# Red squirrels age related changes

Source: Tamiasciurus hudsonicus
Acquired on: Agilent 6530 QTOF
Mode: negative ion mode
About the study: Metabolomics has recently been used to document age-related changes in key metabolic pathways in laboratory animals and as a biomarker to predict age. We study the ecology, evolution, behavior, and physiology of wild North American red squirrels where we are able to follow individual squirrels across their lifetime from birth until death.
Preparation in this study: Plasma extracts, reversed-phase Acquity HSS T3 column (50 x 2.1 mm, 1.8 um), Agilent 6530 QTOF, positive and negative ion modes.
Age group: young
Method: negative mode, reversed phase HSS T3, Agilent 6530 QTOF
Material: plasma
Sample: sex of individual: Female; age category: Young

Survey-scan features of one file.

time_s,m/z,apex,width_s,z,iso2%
401,223.014,1.5e3,6,-,-
404,381.111,1.4e3,5,1,47
405,283.134,2.1e3,4,1,-
405,413.122,1.4e3,5,-,-
405,179.054,1.0e3,9,-,-
407,255.820,1.6e3,4,-,-
410,283.082,2.5e3,6,-,-
410,248.961,1.0e3,63,-,-
414,242.944,1.4e3,54,-,-
419,172.098,3.2e3,5,-,-
419,179.055,1.1e3,12,-,-
422,163.040,4.0e3,5,-,-
434,233.043,1.9e3,4,-,-
434,207.010,1.2e3,4,-,-
435,197.022,1.1e3,25,-,-
435,143.070,1.0e3,8,-,-
435,211.061,1.6e3,5,-,-
435,233.041,1.6e3,6,-,-
438,242.944,1.4e3,27,-,-
439,199.008,3.2e3,16,-,-
439,179.055,1.4e3,26,-,-
441,240.085,1.5e3,5,-,-
446,140.986,4.0e3,295,-,-
446,203.092,1.3e3,5,-,-
453,413.122,3.0e3,5,1,-
453,215.032,1.1e3,27,-,-
453,403.091,1.3e3,6,1,-
454,204.066,5.1e3,5,1,-
454,179.054,1.3e3,64,-,-
455,219.847,1.0e3,9,-,-
456,161.045,1.8e3,105,-,-
459,222.990,1.0e3,5,-,-
459,250.008,1.2e3,6,-,-
460,207.930,1.2e3,77,-,-
460,217.108,3.9e3,5,-,-
460,164.928,1.9e3,186,-,-
460,233.021,1.0e3,6,-,-
465,235.923,1.0e3,5,-,-
466,421.137,1.3e3,4,-,-
466,248.960,1.1e3,10,-,-
468,248.965,9.6e2,16,-,-
469,145.042,3.9e3,5,1,-
469,144.045,1.1e3,5,-,-
471,297.097,9.8e2,4,-,-
472,186.113,2.2e3,4,-,-
473,197.021,1.1e3,6,-,-
473,291.109,9.7e2,5,-,-
474,215.091,1.7e3,5,-,-
474,215.032,1.0e3,29,-,-
474,172.098,9.9e2,4,-,-
475,242.944,1.5e3,60,-,-
477,207.051,1.4e3,43,-,-
481,257.819,1.9e3,86,-,-
486,207.836,2.0e3,186,-,-
487,343.140,1.3e3,8,-,-
487,248.960,1.0e3,8,-,-
489,161.046,1.6e3,63,-,-
493,180.973,1.9e3,201,-,-
495,190.928,1.6e3,191,-,-
498,178.977,2.3e3,223,-,-
499,221.945,9.8e2,37,-,-
501,303.109,1.3e3,28,-,-
501,180.973,1.9e3,18,-,-
504,102.957,1.9e3,175,-,-
504,202.108,3.1e3,5,1,-
504,575.200,1.1e3,4,-,-
505,137.024,4.9e3,6,1,-
507,195.064,4.0e3,5,1,-
509,145.087,1.9e3,7,-,-
511,205.839,2.2e3,186,-,-
511,257.012,1.4e3,6,-,-
513,248.960,1.0e3,14,-,-
514,197.023,1.1e3,8,-,-
515,171.066,2.2e3,6,-,-
517,481.109,4.6e3,10,-,-
518,479.114,1.5e3,8,-,-
518,465.066,1.3e3,9,-,-
518,413.302,1.2e3,3,-,-
518,471.008,3.0e3,8,1,-
518,831.227,1.2e3,5,-,-
519,475.092,4.4e3,8,-,-
519,819.144,3.6e3,5,1,-
519,567.985,1.1e3,7,1,35
519,391.140,4.0e3,6,-,-
519,283.134,2.1e3,6,-,-
519,408.131,1.7e3,6,1,-
519,779.249,1.5e3,6,-,-
519,791.201,1.3e3,5,1,-
519,729.234,1.1e3,5,-,-
519,445.061,1.1e3,3,-,-
519,195.810,1.1e3,6,-,-
519,197.807,1.1e3,5,-,-
519,814.151,9.6e2,3,-,-
520,509.971,4.4e3,5,1,17
520,221.133,2.1e3,6,1,-
520,443.107,1.5e3,7,1,-
520,521.240,1.1e3,5,-,-
520,143.086,3.5e3,6,1,-
520,775.229,3.4e3,6,1,14
520,783.187,1.4e3,5,-,-
520,565.989,1.4e3,7,1,-
520,383.284,1.0e3,7,-,-
521,491.063,1.6e3,8,-,-
521,782.233,2.3e3,4,-,-
521,441.122,1.7e3,8,-,-
522,405.091,3.9e3,10,1,-
522,175.096,1.5e3,6,-,-
522,385.114,1.3e3,7,-,-
522,435.164,9.9e2,7,-,-
522,771.217,2.2e3,8,1,50
522,476.094,1.3e3,7,-,-
522,843.219,1.1e3,7,-,-
523,473.007,2.2e3,8,1,-
523,543.079,1.3e3,10,1,-
523,473.071,1.1e3,4,-,-
523,482.112,1.1e3,10,-,-
524,471.076,2.3e3,9,-,-
525,157.086,2.3e3,7,-,-
525,201.113,1.5e3,6,-,-
526,204.066,2.5e3,5,1,-
527,207.051,1.1e3,13,-,-
527,242.943,1.0e3,6,-,-
529,242.945,1.2e3,8,-,-
530,982.989,1.9e3,3,-,-
531,957.970,2.2e3,8,1,-
531,405.118,1.1e3,3,-,-
531,956.974,1.1e3,6,-,-
532,145.086,1.0e3,8,-,-
532,265.849,1.0e3,4,-,-
533,217.108,2.0e3,9,-,-
534,219.847,1.0e3,15,-,-
534,236.093,4.0e3,5,1,-
535,471.150,1.2e3,7,-,-
535,179.055,1.1e3,33,-,-
541,259.814,9.9e2,12,-,-
541,207.930,1.2e3,23,-,-
542,207.932,1.2e3,8,-,-
544,227.090,1.0e3,5,-,-
544,695.306,5.9e3,3,1,-
544,405.109,4.1e3,5,1,41
544,483.124,2.1e3,5,1,-
544,717.289,1.4e3,4,1,-
544,477.108,1.2e3,5,1,-
545,473.096,1.6e3,5,-,-
554,429.179,1.2e3,7,-,-
554,345.133,1.0e3,11,-,-
558,179.051,1.1e3,7,-,-
560,197.023,1.1e3,37,-,-
561,529.266,2.7e3,6,1,-
561,219.848,1.1e3,10,-,-
565,262.114,1.2e3,6,-,-
566,297.098,2.1e3,5,-,-
569,349.105,1.1e3,7,-,-
571,529.265,1.7e3,4,1,-
573,207.050,1.2e3,50,-,-
574,345.135,1.1e3,4,-,-
575,309.077,4.3e3,6,1,-
575,219.844,1.0e3,5,-,-
576,221.946,1.3e3,52,-,-
577,207.930,1.2e3,72,-,-
580,242.944,1.7e3,51,-,-
581,185.081,1.3e3,5,-,-
582,175.097,2.8e3,5,-,-
582,207.051,1.2e3,81,-,-
582,219.847,9.8e2,34,-,-
583,267.123,2.1e3,5,-,-
586,189.112,1.4e3,4,-,-
586,235.925,1.0e3,65,-,-
588,209.834,1.0e3,57,-,-
588,245.149,2.3e3,7,-,-
591,317.117,1.2e3,5,-,-
592,217.108,3.6e3,5,1,-
592,535.181,1.2e3,4,-,-
599,265.851,1.2e3,5,-,-
601,242.946,1.4e3,5,-,-
601,221.947,1.0e3,11,-,-
603,164.838,1.0e3,7,-,-
603,215.868,9.9e2,27,-,-
605,205.839,3.0e3,111,-,-
606,513.269,2.0e3,4,1,-
606,242.942,1.4e3,5,-,-
607,533.166,1.3e3,5,-,-
607,281.082,2.6e3,6,1,-
608,523.219,1.1e3,7,-,-
608,146.937,1.1e3,3,-,-
610,327.147,1.4e3,5,-,-
610,515.286,2.8e3,5,1,-
610,317.118,1.2e3,5,-,-
611,189.113,1.5e3,6,-,-
611,242.945,1.5e3,12,-,-
619,102.957,2.0e3,111,-,-
619,145.087,4.8e3,6,1,-
622,242.946,1.3e3,5,-,-
623,515.286,4.4e3,5,1,-
623,235.925,1.1e3,49,-,-
624,219.846,1.2e3,50,-,-
627,242.944,1.6e3,20,-,-
628,209.833,1.1e3,31,-,-
631,295.119,2.0e3,5,-,-
634,261.135,1.1e3,5,-,-
